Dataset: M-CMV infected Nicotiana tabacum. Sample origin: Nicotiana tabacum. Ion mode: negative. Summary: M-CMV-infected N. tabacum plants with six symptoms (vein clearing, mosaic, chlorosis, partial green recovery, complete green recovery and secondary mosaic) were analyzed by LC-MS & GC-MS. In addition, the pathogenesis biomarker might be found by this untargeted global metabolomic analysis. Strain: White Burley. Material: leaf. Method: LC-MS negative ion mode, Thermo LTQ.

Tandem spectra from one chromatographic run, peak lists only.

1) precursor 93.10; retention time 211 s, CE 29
M/Z	Rel. Int.
91.75	8
92.83	100

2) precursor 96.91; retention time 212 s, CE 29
M/Z	Rel. Int.
52.72	3
96.75	100

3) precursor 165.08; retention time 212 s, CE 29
M/Z	Rel. Int.
73.65	9
74.82	7
75.69	4
86.84	6
92.76	7
100.93	8
101.89	8
102.94	4
117.90	4
120.89	10
132.82	11
135.77	8
136.82	28
146.88	100
147.90	9
148.89	16
149.84	6
164.94	16

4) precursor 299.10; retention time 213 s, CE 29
M/Z	Rel. Int.
96.91	10
142.98	32
148.94	24
155.04	15
156.97	7
165.04	18
180.99	28
182.89	87
184.08	9
193.10	16
201.06	100
202.12	10
211.15	16
218.99	32
263.06	58
264.15	12
281.13	45
282.18	7

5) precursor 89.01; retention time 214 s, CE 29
M/Z	Rel. Int.
58.94	1
74.88	1
88.82	100

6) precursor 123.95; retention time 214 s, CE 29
M/Z	Rel. Int.
59.69	2
61.73	100
79.00	15
79.62	64
90.79	2
104.75	3
123.83	34

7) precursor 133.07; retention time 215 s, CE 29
M/Z	Rel. Int.
114.03	1
114.84	1
133.02	100

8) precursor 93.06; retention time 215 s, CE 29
M/Z	Rel. Int.
72.88	1
92.83	100

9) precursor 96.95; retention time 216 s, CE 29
M/Z	Rel. Int.
52.59	3
96.70	100

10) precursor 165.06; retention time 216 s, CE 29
M/Z	Rel. Int.
60.67	4
73.84	8
74.85	10
75.92	4
86.73	5
92.78	7
100.96	7
101.81	5
102.80	5
120.87	9
131.90	4
132.97	11
136.13	9
136.91	30
146.81	100
147.89	8
148.81	19
164.86	16

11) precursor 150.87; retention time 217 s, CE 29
M/Z	Rel. Int.
58.75	3
88.83	10
98.83	7
99.94	12
100.79	2
106.69	3
107.61	2
112.74	3
118.85	8
120.83	2
121.95	11
122.81	3
123.95	2
130.86	12
131.90	4
132.96	27
135.95	7
150.81	100

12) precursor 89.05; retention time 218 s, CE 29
M/Z	Rel. Int.
59.00	1
70.89	1
75.90	1
88.78	100

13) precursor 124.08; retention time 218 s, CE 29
M/Z	Rel. Int.
59.70	5
61.64	100
79.04	17
79.76	72
90.81	3
91.83	4
104.90	9
123.88	40

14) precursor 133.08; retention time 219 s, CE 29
M/Z	Rel. Int.
100.99	1
113.87	1
114.88	2
132.97	100

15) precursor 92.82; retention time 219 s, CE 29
M/Z	Rel. Int.
72.92	1
73.89	1
92.70	100

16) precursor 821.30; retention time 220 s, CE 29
M/Z	Rel. Int.
517.20	3
666.41	5
698.28	100
789.43	15
803.42	7

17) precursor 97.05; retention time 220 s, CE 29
M/Z	Rel. Int.
52.86	3
96.78	100

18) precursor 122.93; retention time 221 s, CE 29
M/Z	Rel. Int.
58.63	2
59.74	4
77.82	3
80.00	1
80.92	1
90.88	2
103.85	2
104.86	3
122.78	100

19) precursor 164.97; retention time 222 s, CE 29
M/Z	Rel. Int.
60.77	4
73.71	10
74.72	9
75.85	4
86.83	5
92.97	6
100.72	6
101.84	6
117.83	3
119.79	5
120.89	11
132.99	11
136.02	14
136.88	31
146.91	100
148.00	9
148.98	27
164.99	15

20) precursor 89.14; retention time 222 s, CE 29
M/Z	Rel. Int.
58.93	1
88.76	100

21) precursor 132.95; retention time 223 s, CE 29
M/Z	Rel. Int.
114.03	1
114.91	1
132.91	100

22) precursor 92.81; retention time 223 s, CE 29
M/Z	Rel. Int.
74.02	1
92.79	100

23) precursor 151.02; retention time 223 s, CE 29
M/Z	Rel. Int.
70.78	2
88.74	3
98.83	6
99.89	13
100.91	2
105.76	2
106.92	3
107.71	2
112.88	2
118.80	6
120.71	1
121.90	10
123.01	1
123.98	1
130.65	10
132.71	28
135.78	8
150.82	100

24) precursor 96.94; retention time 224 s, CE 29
M/Z	Rel. Int.
52.78	2
95.07	1
96.62	100

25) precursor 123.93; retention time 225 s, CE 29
M/Z	Rel. Int.
59.80	3
61.78	100
79.01	16
79.68	63
104.79	11
123.73	44

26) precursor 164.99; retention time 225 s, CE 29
M/Z	Rel. Int.
73.70	16
74.86	10
92.87	7
100.92	8
101.85	10
102.82	5
117.91	6
120.81	16
132.11	6
132.91	14
135.77	11
136.92	51
146.25	6
146.88	100
148.00	8
148.85	29
149.83	5
165.10	17

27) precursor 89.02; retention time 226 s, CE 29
M/Z	Rel. Int.
87.73	35
88.75	100

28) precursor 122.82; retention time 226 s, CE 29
M/Z	Rel. Int.
58.76	4
59.82	4
77.86	2
90.72	1
93.98	1
103.81	3
104.72	3
122.85	100

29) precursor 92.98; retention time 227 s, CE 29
M/Z	Rel. Int.
91.78	7
92.75	100

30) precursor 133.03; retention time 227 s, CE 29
M/Z	Rel. Int.
100.90	1
114.78	1
132.99	100

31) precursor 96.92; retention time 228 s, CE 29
M/Z	Rel. Int.
52.78	3
96.70	100

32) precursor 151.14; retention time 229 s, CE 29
M/Z	Rel. Int.
70.82	2
88.84	9
98.86	5
99.76	17
100.87	3
105.88	3
106.82	4
107.73	3
112.69	2
118.83	8
121.96	8
123.95	2
130.82	10
131.81	5
132.82	32
133.85	4
135.92	6
150.92	100

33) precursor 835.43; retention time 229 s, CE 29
M/Z	Rel. Int.
712.48	3
771.51	19
772.49	4
803.37	100
804.33	17

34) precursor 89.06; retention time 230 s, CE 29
M/Z	Rel. Int.
87.88	35
88.84	100

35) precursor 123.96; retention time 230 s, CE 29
M/Z	Rel. Int.
59.79	7
61.65	100
79.55	89
80.67	3
90.92	3
96.73	2
104.85	9
123.88	57

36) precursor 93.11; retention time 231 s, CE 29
M/Z	Rel. Int.
73.89	1
92.85	100

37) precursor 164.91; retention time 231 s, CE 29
M/Z	Rel. Int.
59.80	5
73.55	11
74.69	11
92.84	9
100.93	9
101.87	11
102.87	6
105.99	4
120.88	11
132.06	5
132.83	13
135.80	14
136.93	54
146.21	7
146.83	100
147.87	13
148.86	31
164.96	16

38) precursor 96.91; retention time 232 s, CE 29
M/Z	Rel. Int.
52.81	3
96.74	100

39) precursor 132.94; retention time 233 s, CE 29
M/Z	Rel. Int.
88.92	1
100.87	1
114.93	2
132.83	100

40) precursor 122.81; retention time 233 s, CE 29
M/Z	Rel. Int.
58.76	2
59.86	2
77.79	3
90.69	2
93.83	2
103.84	2
104.98	2
122.80	100

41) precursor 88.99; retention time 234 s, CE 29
M/Z	Rel. Int.
87.89	37
88.93	100

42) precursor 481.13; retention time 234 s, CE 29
M/Z	Rel. Int.
172.87	99
174.01	5
176.98	6
177.98	5
231.07	7
274.98	20
276.00	2
307.09	38
308.22	4
449.09	100
450.27	10

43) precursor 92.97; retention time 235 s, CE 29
M/Z	Rel. Int.
92.06	16
92.75	100

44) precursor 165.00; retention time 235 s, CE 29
M/Z	Rel. Int.
60.72	5
73.83	10
74.72	8
75.86	5
92.87	7
100.88	8
101.75	7
102.84	6
117.90	5
120.89	13
132.09	5
132.89	12
135.78	13
136.90	43
146.89	100
148.00	10
148.99	31
165.00	15

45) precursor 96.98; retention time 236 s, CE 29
M/Z	Rel. Int.
52.70	2
96.79	100

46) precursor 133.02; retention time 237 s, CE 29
M/Z	Rel. Int.
87.89	1
114.78	2
132.98	100

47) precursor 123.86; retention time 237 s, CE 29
M/Z	Rel. Int.
59.83	4
61.79	100
78.32	3
79.59	76
90.74	4
104.66	13
123.85	69

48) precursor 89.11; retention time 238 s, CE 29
M/Z	Rel. Int.
74.92	1
88.73	100

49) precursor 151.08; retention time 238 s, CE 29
M/Z	Rel. Int.
50.51	2
86.96	2
88.75	6
98.85	6
99.85	14
100.94	4
106.76	7
112.91	2
118.75	6
120.88	2
121.93	13
122.87	4
130.81	6
131.90	6
132.89	34
133.85	6
135.85	6
150.88	100

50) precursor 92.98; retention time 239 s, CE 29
M/Z	Rel. Int.
71.96	1
73.96	1
92.77	100

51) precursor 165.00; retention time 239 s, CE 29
M/Z	Rel. Int.
73.78	10
74.85	12
86.84	4
92.94	7
99.65	4
100.84	6
101.71	6
120.79	8
131.94	4
132.95	13
135.13	5
135.84	13
136.79	38
146.97	100
147.96	12
148.90	54
149.96	7
164.86	29

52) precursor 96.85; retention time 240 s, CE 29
M/Z	Rel. Int.
52.77	3
96.70	100

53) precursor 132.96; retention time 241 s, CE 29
M/Z	Rel. Int.
114.79	2
132.85	100

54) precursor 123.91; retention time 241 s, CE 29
M/Z	Rel. Int.
59.82	7
61.67	100
79.70	74
90.75	7
91.64	2
92.90	3
104.93	8
123.85	55

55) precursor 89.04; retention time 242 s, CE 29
M/Z	Rel. Int.
87.86	34
88.80	100

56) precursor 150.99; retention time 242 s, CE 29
M/Z	Rel. Int.
50.30	2
88.90	3
98.81	9
99.97	14
100.77	2
106.72	3
107.72	4
112.89	2
118.73	3
121.79	12
122.81	6
123.88	2
129.90	3
130.87	7
131.88	7
132.95	37
135.91	6
150.95	100

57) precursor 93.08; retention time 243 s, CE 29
M/Z	Rel. Int.
91.88	7
92.82	100

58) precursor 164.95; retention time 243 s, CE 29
M/Z	Rel. Int.
60.73	5
73.85	10
74.77	7
86.59	5
92.81	7
100.81	8
101.96	14
102.81	6
120.93	16
131.73	5
132.85	16
135.79	15
136.85	52
146.89	100
147.97	12
148.78	41
149.80	5
164.85	27

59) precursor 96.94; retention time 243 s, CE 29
M/Z	Rel. Int.
52.80	3
96.72	100

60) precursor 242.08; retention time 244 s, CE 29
M/Z	Rel. Int.
181.09	66
182.21	7
224.37	10
225.04	100
226.05	11
